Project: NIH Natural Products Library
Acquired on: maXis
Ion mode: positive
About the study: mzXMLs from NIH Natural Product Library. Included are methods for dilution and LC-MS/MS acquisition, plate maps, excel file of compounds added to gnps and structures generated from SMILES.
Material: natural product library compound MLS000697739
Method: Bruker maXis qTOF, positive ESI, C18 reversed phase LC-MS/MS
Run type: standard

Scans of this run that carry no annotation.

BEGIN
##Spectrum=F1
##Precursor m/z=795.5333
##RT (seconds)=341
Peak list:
111.0447,13
156.9498,15
161.8015,14
188.2421,18
214.9607,16
219.0506,16
280.1037,23
322.9377,22
330.1992,18
330.2787,12
334.9539,20
388.8789,12
399.1510,17
399.2179,11
401.1370,15
402.0703,16
402.1660,21
418.8271,9
482.8036,10
511.8007,12
537.3945,20
538.3965,6
583.0466,13
587.8188,14
601.0220,17
604.4081,18
619.7557,12
621.7640,11
628.2722,12
673.3988,14
673.7036,15
720.4749,17
730.2681,14
737.5090,21
793.6250,14
795.5445,100
END

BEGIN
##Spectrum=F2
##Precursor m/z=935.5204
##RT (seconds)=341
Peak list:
323.1630,28
329.2343,25
343.1371,19
361.4362,28
369.2117,31
393.2003,24
405.9306,37
422.0838,39
435.8596,34
436.8367,30
469.8552,23
501.1451,20
522.1089,34
537.2841,41
537.3942,100
538.2810,16
538.3934,86
538.4796,18
539.3988,29
551.7413,20
554.3811,16
561.2015,22
612.8040,23
619.0721,22
621.7541,44
656.8456,20
660.7280,34
661.5109,16
718.6490,23
723.0789,27
748.1898,25
759.7261,22
761.1421,18
780.6205,18
802.1477,20
872.4556,16
END

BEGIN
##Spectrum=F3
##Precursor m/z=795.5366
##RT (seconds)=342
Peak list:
106.9515,7
278.2116,8
325.8449,10
348.8829,4
394.8834,9
401.1729,5
438.1981,4
443.1741,7
467.1371,7
508.9277,7
518.8988,5
537.4011,8
538.4079,14
539.3992,8
541.2034,8
551.6292,4
555.0656,7
566.1158,6
574.2281,4
589.3254,7
591.3371,5
599.3546,8
607.0288,6
617.7558,6
617.9586,7
677.3454,5
680.0520,9
684.7832,6
715.9094,4
720.7315,4
721.0575,6
726.7336,7
726.7711,8
792.5379,6
793.2720,9
795.5416,100
END

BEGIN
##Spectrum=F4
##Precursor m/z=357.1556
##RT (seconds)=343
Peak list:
101.8516,10
151.0813,17
164.0957,4
167.9399,45
203.8133,4
205.0712,28
207.1227,35
221.0653,28
222.0537,35
223.0959,20
233.0868,32
242.0934,48
246.8797,27
297.1092,31
315.1165,97
316.1120,66
316.2133,7
324.1083,36
341.1265,39
347.0934,27
357.1595,100
END

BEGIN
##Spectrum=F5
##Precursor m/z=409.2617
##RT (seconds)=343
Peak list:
113.0991,64
115.9660,62
137.0951,100
203.9128,87
234.0297,23
241.1128,75
399.2021,62
405.2053,94
END

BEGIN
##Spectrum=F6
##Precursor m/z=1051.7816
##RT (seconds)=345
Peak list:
129.0533,6
226.9563,4
275.1329,7
296.6737,5
335.0415,4
337.8854,7
355.1451,4
377.2440,5
387.9494,5
390.8007,5
411.9559,3
435.0541,5
464.7228,7
480.7550,4
481.8685,4
484.8045,4
504.6892,5
507.7342,5
526.2421,5
532.4283,6
535.7815,4
537.2292,5
537.3259,5
537.3960,100
538.3976,24
538.4706,4
539.4016,16
540.2086,4
540.4095,6
541.5833,3
542.0002,4
542.3061,4
557.4268,3
660.9227,5
742.8375,5
912.3779,4
END

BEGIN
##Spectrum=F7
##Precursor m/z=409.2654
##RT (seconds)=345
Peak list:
112.9573,100
192.9849,87
195.0197,68
209.1211,83
227.1902,47
242.9148,72
329.2091,51
357.1790,9
362.1633,32
370.8888,91
371.8553,26
END

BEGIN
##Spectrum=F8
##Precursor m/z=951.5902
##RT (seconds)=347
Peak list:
227.0160,27
291.8867,26
303.1151,27
323.1235,21
331.3863,18
379.0510,25
384.8466,17
436.1836,17
437.1926,100
438.1962,67
438.3324,19
439.2008,27
440.9518,27
461.0953,27
515.1874,15
518.0418,20
537.3911,64
538.4063,60
539.3827,24
540.4023,23
541.3975,17
563.0084,27
567.8119,20
607.2293,26
624.0933,17
658.1568,24
721.0782,19
735.9744,16
743.0428,19
749.6218,26
756.3228,21
776.2443,20
788.1785,20
864.9174,19
867.0258,20
900.0767,24
END

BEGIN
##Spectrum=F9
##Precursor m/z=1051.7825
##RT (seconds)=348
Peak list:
347.1600,3
361.1336,5
383.8558,4
384.8820,5
424.8648,4
424.9181,4
430.1073,3
430.4335,4
455.2040,5
471.3059,4
492.7950,3
497.1166,5
528.8337,4
532.1389,6
535.6292,3
536.4041,4
537.1227,4
537.1642,4
537.3972,100
537.7548,6
538.2118,4
538.3226,4
538.3991,25
538.4889,4
539.1904,6
539.3890,12
540.3960,4
545.2204,5
603.7575,3
631.2440,5
742.7287,6
857.9957,3
871.0101,3
880.4335,3
905.3454,4
965.2305,4
END

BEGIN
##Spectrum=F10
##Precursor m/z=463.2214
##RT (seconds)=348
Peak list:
114.8733,52
119.0772,43
120.0827,48
128.0648,38
131.0757,69
132.0825,35
133.9855,61
146.0550,35
159.0927,53
161.1043,84
170.9553,55
175.1198,41
192.1700,37
202.1139,88
203.1319,49
204.1231,42
210.9064,42
216.0476,40
217.0434,39
231.0644,46
245.0345,41
254.8866,45
275.1295,42
289.1560,48
303.1187,41
318.0208,51
360.1396,39
383.1698,51
389.1576,47
391.1310,100
407.1616,42
409.1932,39
416.2041,43
418.2286,42
435.1702,39
461.2752,61
END

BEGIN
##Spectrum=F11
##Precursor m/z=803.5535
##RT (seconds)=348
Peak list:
164.9227,10
175.9486,8
232.8923,12
275.0404,13
289.1594,9
331.8178,7
351.7176,9
395.8687,10
425.8294,7
435.6686,7
442.1063,9
443.0274,8
446.8646,7
454.7540,7
475.9101,7
490.3328,8
502.2953,10
518.2098,12
529.1404,8
529.7129,10
533.5493,9
533.7700,10
534.3863,9
536.7814,9
537.2841,6
537.3947,100
537.4764,8
538.3958,37
539.3477,9
539.3959,39
539.7597,10
552.3118,10
634.2028,8
726.9481,7
749.2845,7
758.3389,9
END

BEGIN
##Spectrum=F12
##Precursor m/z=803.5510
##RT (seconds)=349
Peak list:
138.9282,6
164.0294,5
177.0290,10
203.9157,4
265.0168,5
289.1561,6
290.1512,6
299.2021,4
304.9373,6
331.9339,5
344.9461,4
369.2118,5
390.8478,4
394.0138,5
409.7411,6
422.1331,5
424.1555,6
454.4274,4
479.1025,4
485.9927,5
490.0421,5
502.6791,4
535.5096,7
535.9749,5
537.3988,100
537.8796,6
538.3980,21
538.4844,7
539.3982,16
540.3886,9
553.1355,5
596.2062,4
613.1245,5
627.8834,4
666.4601,5
670.9068,4
END

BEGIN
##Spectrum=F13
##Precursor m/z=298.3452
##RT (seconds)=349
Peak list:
151.0496,98
157.1394,71
158.1894,100
186.2160,71
206.0842,9
216.9731,67
231.0947,87
260.1308,67
296.8177,56
END

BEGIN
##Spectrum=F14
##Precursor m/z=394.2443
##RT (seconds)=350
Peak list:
124.9088,8
132.0871,12
133.0794,16
134.0547,9
136.0159,17
136.1134,17
136.9180,14
136.9483,7
140.9175,11
148.1124,100
149.0188,17
149.1153,67
150.0288,10
170.0509,10
170.0795,15
210.9700,18
214.1352,22
231.1462,14
282.0692,11
283.1767,11
289.2847,4
293.9955,14
302.2497,9
357.8432,3
END

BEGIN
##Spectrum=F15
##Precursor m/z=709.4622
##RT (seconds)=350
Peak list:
135.0035,31
158.0188,49
158.9634,51
194.0370,44
216.9320,30
216.9555,53
273.1327,40
289.2170,30
309.1676,34
343.1409,43
345.1494,31
358.1482,49
367.0390,46
367.1725,44
375.8999,29
377.2710,31
411.1241,33
423.8604,36
431.8883,40
447.3697,31
454.1687,52
473.2221,33
487.8592,36
501.8851,40
511.4047,57
524.8914,51
527.7589,42
533.7977,28
534.7776,28
539.3854,29
624.7156,27
653.3666,36
665.6948,30
672.2839,26
707.4630,100
709.4651,40
END

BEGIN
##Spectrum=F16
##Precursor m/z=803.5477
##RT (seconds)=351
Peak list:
135.0450,8
146.8739,9
157.9562,13
187.1024,10
283.9306,13
287.2071,13
289.1526,10
342.9122,8
399.0071,9
428.3878,15
436.8990,7
437.1986,7
479.6818,9
506.8015,9
509.1251,11
510.9500,8
521.0770,10
532.2856,11
536.8597,7
537.3942,100
538.3992,45
539.4040,25
540.4025,18
540.9995,7
547.8445,8
559.1053,10
565.1406,8
568.7326,9
569.4448,11
650.4597,11
675.0214,8
733.7627,10
751.3451,7
755.3438,11
762.6143,8
788.7209,17
END

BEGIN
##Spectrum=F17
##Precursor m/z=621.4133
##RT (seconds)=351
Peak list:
132.9829,34
169.0868,22
191.0652,22
202.1233,11
207.1226,3
208.2211,6
213.1320,15
240.9613,17
242.9643,32
250.9585,29
267.8625,14
284.8805,5
284.9712,23
365.6713,28
372.8268,16
375.1669,33
402.8009,19
404.8006,16
410.1600,23
421.8181,19
424.8811,27
537.3878,51
541.7961,27
557.1077,23
575.7217,9
577.3226,25
578.3320,26
580.3536,23
582.6525,15
583.1186,15
603.4005,11
608.2698,20
619.4337,42
621.4122,100
END

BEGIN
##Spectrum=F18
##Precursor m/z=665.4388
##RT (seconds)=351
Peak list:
129.9887,48
147.9952,54
161.0125,24
282.9555,25
308.3282,39
339.8747,24
346.1891,43
350.9490,31
354.1179,39
371.8589,38
409.2415,11
424.0283,26
424.8401,24
451.9275,5
469.0789,30
532.8598,15
537.3916,45
539.4129,24
551.3206,15
561.1920,29
565.1216,35
569.3118,30
645.5149,30
663.4473,30
665.4451,100
END

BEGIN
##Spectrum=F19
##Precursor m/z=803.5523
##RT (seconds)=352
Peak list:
226.9503,18
231.8242,13
238.1855,15
245.0285,25
261.2520,15
271.0575,16
283.1630,14
289.1558,16
290.0940,12
290.2262,14
312.8703,10
313.2858,23
330.8394,10
365.1080,21
365.8271,11
370.2332,20
373.1801,20
459.6946,12
469.9326,10
537.3980,100
537.4612,17
538.3969,58
539.3946,26
539.6205,18
545.0899,12
553.4017,24
587.9680,25
611.0410,18
616.3561,21
620.2112,16
633.1552,11
651.6984,14
675.1089,16
740.4301,20
801.4708,10
801.5385,15
END

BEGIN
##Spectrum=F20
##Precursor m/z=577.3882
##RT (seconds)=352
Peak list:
117.0572,12
170.9373,16
180.9467,17
187.0315,18
216.9288,24
238.1548,19
263.0760,12
266.1517,13
287.1523,12
290.9149,16
294.8797,16
302.0971,16
320.8271,20
330.8756,20
347.8907,16
347.9390,16
371.1567,18
377.9784,17
381.8654,13
393.0579,19
402.7806,14
423.9624,8
502.2592,18
571.4314,14
574.2514,8
575.3823,9
577.3930,100
END

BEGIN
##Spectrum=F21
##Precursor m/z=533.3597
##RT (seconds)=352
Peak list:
106.8752,19
143.0139,13
172.9177,9
195.0821,19
255.2297,20
264.9193,19
290.8470,17
310.8704,14
316.8929,10
337.1757,24
344.2696,12
369.2096,14
422.8117,11
484.3833,9
506.7206,13
525.4017,7
531.4064,18
533.3676,100
END

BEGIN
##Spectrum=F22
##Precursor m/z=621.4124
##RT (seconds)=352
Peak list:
167.1332,4
168.9340,30
172.1230,26
240.9642,15
242.9673,26
301.8861,37
311.1301,41
328.9091,15
357.2143,34
357.9068,38
362.3977,15
378.9241,15
401.9143,24
419.1650,22
469.1519,23
500.8641,24
537.3575,28
537.4014,63
538.4048,28
539.8934,10
541.4529,22
563.0981,26
566.1105,25
574.2037,10
577.3365,24
578.3795,22
578.6716,14
579.3488,26
579.4139,27
598.7402,22
613.8682,30
619.4135,42
621.4141,100
END

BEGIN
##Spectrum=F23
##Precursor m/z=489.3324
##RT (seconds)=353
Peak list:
107.9706,61
213.1871,62
220.9427,80
244.9942,29
269.9838,54
284.9979,61
291.0202,59
297.8881,23
323.9038,61
365.1460,100
371.1759,33
378.8572,74
416.1876,70
419.1732,51
463.1832,43
487.2347,48
END

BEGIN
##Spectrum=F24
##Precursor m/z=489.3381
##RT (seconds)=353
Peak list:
127.8891,32
128.0985,12
187.1757,35
272.0840,32
275.9815,25
279.0717,41
287.1589,48
291.1524,20
353.2940,19
357.1464,23
365.1268,76
373.8069,24
377.1119,24
379.1515,24
383.1653,38
413.1801,35
422.1569,46
446.1995,17
459.8437,43
487.2783,16
489.3392,100
END

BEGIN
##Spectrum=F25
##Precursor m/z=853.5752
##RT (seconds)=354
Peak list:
186.0881,19
253.1669,26
264.9515,20
308.8522,25
316.1916,23
336.2588,29
337.1162,36
337.2193,18
343.2325,16
361.9430,18
371.1565,16
386.8049,21
396.8429,32
420.9882,20
482.9298,17
502.8791,21
523.2458,24
536.6469,25
537.3973,39
538.3680,21
538.4021,40
540.3834,17
574.1366,24
594.8405,21
597.2068,25
620.8901,19
625.3763,22
637.0218,22
665.9761,22
671.4883,16
673.7802,20
678.8629,22
703.1584,18
788.7312,17
820.0009,27
853.5867,100
END

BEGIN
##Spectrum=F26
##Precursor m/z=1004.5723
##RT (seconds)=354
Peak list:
107.9653,3
135.0009,4
231.2517,2
283.0791,3
314.7034,3
316.9529,3
361.6590,3
366.1048,2
383.2355,3
397.2950,3
409.1887,3
419.1403,3
422.8073,3
432.6572,4
445.1239,4
452.8752,2
458.1849,2
486.3041,3
487.4716,3
488.9712,2
490.1766,100
490.2704,3
491.1760,35
491.2668,2
492.1764,8
493.1932,3
537.3945,16
538.3984,7
538.4387,3
539.4046,5
540.3929,3
540.9202,3
649.1651,3
655.3664,4
839.9483,2
853.7964,2
END

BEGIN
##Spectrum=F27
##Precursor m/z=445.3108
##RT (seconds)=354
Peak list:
156.0159,38
157.0692,45
199.1180,32
202.8538,10
266.8501,33
287.9892,25
302.1073,29
330.0505,21
357.1501,20
359.2596,24
367.1490,31
399.4242,11
445.3127,100
END

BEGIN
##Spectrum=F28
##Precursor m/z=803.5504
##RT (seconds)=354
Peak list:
120.9412,18
233.0955,16
243.1192,11
243.9360,10
250.1202,13
262.1083,16
270.1701,10
271.9034,12
315.1873,10
333.1201,10
335.1939,15
357.1498,14
358.1420,10
364.1386,11
371.8431,10
471.1497,11
477.1825,12
490.1662,18
491.1599,12
492.1937,10
504.7419,11
508.0831,11
529.4236,11
537.3927,40
538.4050,28
617.6707,13
651.1087,12
678.7073,10
686.4341,15
749.7248,13
798.6893,11
799.3195,13
800.5071,18
801.3746,10
801.4986,100
801.5807,17
END

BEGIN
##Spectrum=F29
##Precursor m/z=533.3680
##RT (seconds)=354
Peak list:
125.9384,69
183.0732,51
276.8915,44
278.8988,62
300.2594,56
303.1356,49
315.9793,8
318.9119,62
359.1087,74
361.8900,66
369.2150,34
371.1795,100
401.3956,28
403.3238,52
407.1340,56
416.8128,51
483.3936,49
484.3698,70
491.1830,41
514.4780,20
525.1414,8
531.4772,62
END

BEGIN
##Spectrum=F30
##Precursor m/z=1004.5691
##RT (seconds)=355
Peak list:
363.6757,2
451.9484,2
458.7648,2
472.2480,2
489.8654,2
490.1751,100
490.2426,4
491.1764,37
492.1783,12
508.1830,2
537.3956,17
538.3892,11
714.1206,2
END
